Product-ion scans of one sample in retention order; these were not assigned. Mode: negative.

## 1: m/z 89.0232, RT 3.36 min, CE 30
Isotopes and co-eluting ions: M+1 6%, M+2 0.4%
71.0126		3
87.0076		2
89.0232		100

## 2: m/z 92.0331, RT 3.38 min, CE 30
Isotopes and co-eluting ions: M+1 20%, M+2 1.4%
65.0132		2
74.0226		3
90.0176		2
92.0333		100

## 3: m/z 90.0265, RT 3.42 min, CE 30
72.0160		3
73.0193		1
88.0110		3
90.0266		100

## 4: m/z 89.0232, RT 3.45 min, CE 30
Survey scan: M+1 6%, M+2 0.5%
71.0127		4
87.0075		2
89.0232		100

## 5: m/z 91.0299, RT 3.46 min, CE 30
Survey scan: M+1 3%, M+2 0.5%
73.0193		3
89.0142		3
91.0299		100

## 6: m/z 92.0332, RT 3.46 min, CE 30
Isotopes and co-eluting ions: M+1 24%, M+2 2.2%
65.0133		1
74.0228		3
90.0178		3
92.0333		100

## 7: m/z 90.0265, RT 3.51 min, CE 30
72.0160		4
73.0193		1
88.0110		3
90.0266		100

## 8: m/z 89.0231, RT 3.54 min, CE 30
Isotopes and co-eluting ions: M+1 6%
71.0126		4
87.0076		2
89.0232		100

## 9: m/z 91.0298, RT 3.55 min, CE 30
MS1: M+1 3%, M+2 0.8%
73.0194		4
89.0140		3
91.0299		100

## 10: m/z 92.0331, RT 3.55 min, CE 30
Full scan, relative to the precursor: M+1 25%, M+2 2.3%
65.0133		2
74.0227		3
90.0176		3
92.0333		100

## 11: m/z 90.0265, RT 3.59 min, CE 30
60.0159		1
72.0160		3
73.0191		1
88.0108		1
90.0265		100

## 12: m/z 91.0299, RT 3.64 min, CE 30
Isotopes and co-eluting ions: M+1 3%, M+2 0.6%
60.0159		1
73.0194		3
89.0143		3
91.0299		100

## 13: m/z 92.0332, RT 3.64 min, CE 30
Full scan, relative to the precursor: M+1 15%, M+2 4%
58.0025		2
65.0133		6
74.0226		3
90.0174		3
92.0332		100

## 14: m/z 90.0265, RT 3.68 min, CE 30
53.9767		2
60.0159		2
72.0159		3
90.0266		100

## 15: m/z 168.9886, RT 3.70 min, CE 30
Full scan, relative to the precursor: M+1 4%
59.0126		2
71.0126		2
95.9810		2
125.0596		2
125.0712		3
125.0960		3
127.0508		2
142.0341		2
143.1716		2
168.9887		100

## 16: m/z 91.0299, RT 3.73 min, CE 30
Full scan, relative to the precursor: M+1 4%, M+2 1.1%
50.0024		1
73.0193		3
89.0144		2
91.0299		100

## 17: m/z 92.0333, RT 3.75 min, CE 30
50.9971		10
65.0134		12
92.0333		100

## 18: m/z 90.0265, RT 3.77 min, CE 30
50.9929		4
67.9162		4
72.0162		5
90.0266		100

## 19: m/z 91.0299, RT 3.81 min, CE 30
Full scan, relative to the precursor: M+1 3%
50.0025		2
73.0193		3
89.0141		2
91.0298		100

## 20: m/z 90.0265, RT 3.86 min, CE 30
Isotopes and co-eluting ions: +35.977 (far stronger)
70.5348		6
72.0159		6
90.0266		100

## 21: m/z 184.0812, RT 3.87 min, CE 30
60.0187		8
61.0252		18
72.0187		3
73.0250		4
97.0643		9
123.0802		4
124.0753		4
125.0961		100
142.1228		6
168.1016		4

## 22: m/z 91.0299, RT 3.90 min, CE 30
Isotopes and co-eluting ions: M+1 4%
50.0024		2
60.0160		12
60.0189		4
61.0194		10
63.0730		1
64.0181		1
72.0191		1
73.0193		8
73.0253		1
73.9951		1
74.9988		1
89.0143		3
91.0298		100

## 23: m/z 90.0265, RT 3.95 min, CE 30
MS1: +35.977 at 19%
59.0126		7
60.0160		20
72.0159		15
90.0266		100

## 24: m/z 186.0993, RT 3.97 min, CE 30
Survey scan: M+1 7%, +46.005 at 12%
59.0126		7
60.0189		54
61.0252		100
72.0189		23
73.0252		28
74.0314		14
88.0028		5
88.0393		12
89.0233		7
89.0534		4
90.0294		3
91.0357		13
92.0420		17
93.0482		6
97.0646		4
104.0421		8
105.0485		10
117.0485		10
124.0653		16
125.0960		43

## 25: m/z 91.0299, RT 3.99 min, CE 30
50.0024		2
60.0159		3
60.0189		3
61.0193		3
73.0193		6
73.0256		1
88.9558		1
89.0142		2
91.0298		100

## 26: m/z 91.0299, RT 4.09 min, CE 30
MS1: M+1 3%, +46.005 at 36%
50.0024		2
73.0193		2
89.0139		2
91.0297		100

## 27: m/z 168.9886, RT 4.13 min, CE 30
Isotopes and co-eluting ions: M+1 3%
59.0127		1
73.0394		1
77.0076		1
82.0288		1
85.0395		1
87.0075		1
97.0651		1
98.0238		1
108.0449		1
110.0238		1
112.0508		5
123.0554		1
125.0599		1
125.0963		3
126.0185		2
126.0547		1
127.0502		1
141.0660		1
150.9886		1
151.0504		2
168.9887		100

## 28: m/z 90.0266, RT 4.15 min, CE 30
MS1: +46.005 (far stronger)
53.6091		7
61.2239		7
83.2289		7
90.0266		100

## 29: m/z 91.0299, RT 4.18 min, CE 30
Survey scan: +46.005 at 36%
50.0024		3
73.0193		2
89.0143		1
91.0297		100

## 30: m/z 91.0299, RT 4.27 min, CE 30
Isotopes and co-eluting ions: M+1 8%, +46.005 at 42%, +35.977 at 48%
50.0024		3
52.0361		1
64.0181		1
73.0193		3
91.0298		100

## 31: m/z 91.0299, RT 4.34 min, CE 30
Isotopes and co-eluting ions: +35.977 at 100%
52.3858		77
65.0131		100
73.1669		89
82.7805		93

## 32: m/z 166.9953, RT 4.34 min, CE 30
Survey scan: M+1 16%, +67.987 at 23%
59.0126		10
62.9136		3
72.0162		5
73.0194		6
73.0282		17
74.0316		9
75.0350		100
77.0144		6
86.9689		29
87.0077		21
87.0441		11
88.0391		57
95.9819		4
96.9613		4
125.0119		13
125.0964		5
150.9897		5

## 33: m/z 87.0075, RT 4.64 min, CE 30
59.0126		48
60.9919		100
71.0126		91
87.0075		23

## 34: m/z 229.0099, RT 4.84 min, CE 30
71.0126		9
78.9578		49
85.0282		3
96.9684		19
97.0283		3
98.0238		4
112.9982		89
113.0234		27
113.0710		27
114.0185		14
114.0549		17
115.0025		28
141.0547		3
142.0133		6
147.0290		4
156.9355		100
185.0201		7
185.0929		18
211.0005		3
211.0716		4
229.0103		12

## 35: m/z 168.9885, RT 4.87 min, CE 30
78.9578		100

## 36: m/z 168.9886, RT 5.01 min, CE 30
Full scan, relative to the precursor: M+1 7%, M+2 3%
71.0126		13
72.0160		11
78.9578		78
80.9640		24
81.9634		6
87.0267		5
96.9589		4
96.9685		15
125.0962		3
150.9698		12
151.9732		12
168.9887		100

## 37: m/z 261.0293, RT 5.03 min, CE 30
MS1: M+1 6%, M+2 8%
78.9578		28
96.9684		100
115.0026		4
127.0502		4
128.0343		3
132.0291		4
138.9792		5
145.0609		7
146.0450		5
168.9899		3
199.0007		4
243.0628		3
261.0299		8

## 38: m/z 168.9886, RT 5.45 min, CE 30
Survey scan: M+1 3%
57.0335		1
59.0128		1
71.0128		1
77.0141		1
78.9579		16
96.9684		1
97.0646		1
125.0960		2
147.0564		1
150.9693		2
161.9923		1
168.9888		100

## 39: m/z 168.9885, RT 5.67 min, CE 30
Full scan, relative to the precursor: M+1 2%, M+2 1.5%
53.9113		1
57.0334		1
70.9408		1
71.0128		1
76.9545		1
77.0144		1
78.9578		11
96.9686		1
125.0711		1
125.0963		2
127.0496		1
150.9695		2
168.9888		100

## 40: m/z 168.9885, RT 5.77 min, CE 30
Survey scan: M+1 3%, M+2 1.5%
59.0128		1
72.0497		1
77.0144		1
78.9578		7
95.9813		1
97.0647		1
98.0234		1
125.0598		1
125.0961		3
127.0497		1
150.9690		2
168.9887		100

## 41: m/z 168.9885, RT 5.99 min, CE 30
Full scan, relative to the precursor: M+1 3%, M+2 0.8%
72.0154		1
77.0145		1
78.9578		5
87.0076		1
96.9686		1
125.0350		1
125.0965		2
150.9696		3
168.9888		100

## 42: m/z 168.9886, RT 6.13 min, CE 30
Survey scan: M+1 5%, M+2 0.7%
59.0124		1
77.0143		1
78.9578		3
81.0334		1
95.9792		1
97.0644		1
125.0719		1
125.0961		2
127.0507		1
150.9695		3
150.9881		1
168.9888		100

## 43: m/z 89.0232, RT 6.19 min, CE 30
59.0127		2
60.9919		41
71.0125		3
87.0076		3
89.0232		100

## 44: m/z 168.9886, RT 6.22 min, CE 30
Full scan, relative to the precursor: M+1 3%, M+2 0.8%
57.0334		1
77.0143		1
78.9579		3
82.0198		1
96.9592		1
125.0963		2
127.0503		1
150.9686		3
168.9889		100

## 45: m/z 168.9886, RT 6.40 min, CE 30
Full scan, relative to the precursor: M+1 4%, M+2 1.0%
77.0144		1
78.9578		2
96.9590		1
97.0645		1
125.0602		1
125.0963		3
150.9689		4
150.9880		1
168.9888		100

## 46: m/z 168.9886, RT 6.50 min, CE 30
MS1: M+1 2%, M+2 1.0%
57.0336		1
71.9504		1
77.0142		1
78.9579		3
96.9590		1
97.0650		1
98.0238		1
125.0962		3
126.9876		1
150.9690		5
150.9880		1
168.9889		100

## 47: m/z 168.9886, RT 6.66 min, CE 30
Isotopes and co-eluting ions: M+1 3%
59.0127		1
77.0145		1
78.9578		2
96.9589		1
98.0236		1
110.0231		1
125.0598		1
125.0960		2
150.9689		5
150.9882		1
168.9888		100

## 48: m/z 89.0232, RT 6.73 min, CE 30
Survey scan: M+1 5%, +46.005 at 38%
59.0126		3
60.9919		7
71.0126		4
87.0076		3
89.0232		100

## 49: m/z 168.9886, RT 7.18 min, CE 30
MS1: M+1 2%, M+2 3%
59.0127		1
64.0108		1
78.9580		1
125.0085		1
125.0703		1
125.0960		3
126.9877		4
150.9692		2
168.9886		100

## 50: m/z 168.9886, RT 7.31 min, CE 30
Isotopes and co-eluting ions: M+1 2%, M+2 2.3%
57.0333		1
59.0124		1
61.9129		1
95.9808		1
96.9588		1
97.0648		1
125.0089		1
125.0959		2
126.9877		2
127.0501		1
137.1136		1
150.9693		2
168.9886		100

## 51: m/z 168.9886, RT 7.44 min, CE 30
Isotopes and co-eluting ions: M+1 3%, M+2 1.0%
78.9578		1
81.0337		1
95.9788		1
96.9589		1
125.0085		1
125.0962		4
126.9877		3
127.0502		1
150.9694		3
168.9887		100

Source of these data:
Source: Homo sapiens
Instrument: Thermo Q Exactive Plus Orbitrap
Preparation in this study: Cells quenched on dry ice with acidified ACN/MeOH/water plus 15N5-ADP; HILIC amide column, Q Exactive Plus, negative mode, full MS 60-900 m/z with data-dependent MS2.
Method: HILIC amide, negative mode, 1,2-13C-glucose labelling
Treatment: vehicle (DMSO)
Material: cultured cells
Strain: H441
Genotype: wild type
Title: NRF2 supports non-small cell lung cancer growth independently of CBP/p300-enhanced glutathione synthesis: Using 1,2-13C-glucose to measure PPP Flux in A549 cells (Part 3 of 3)
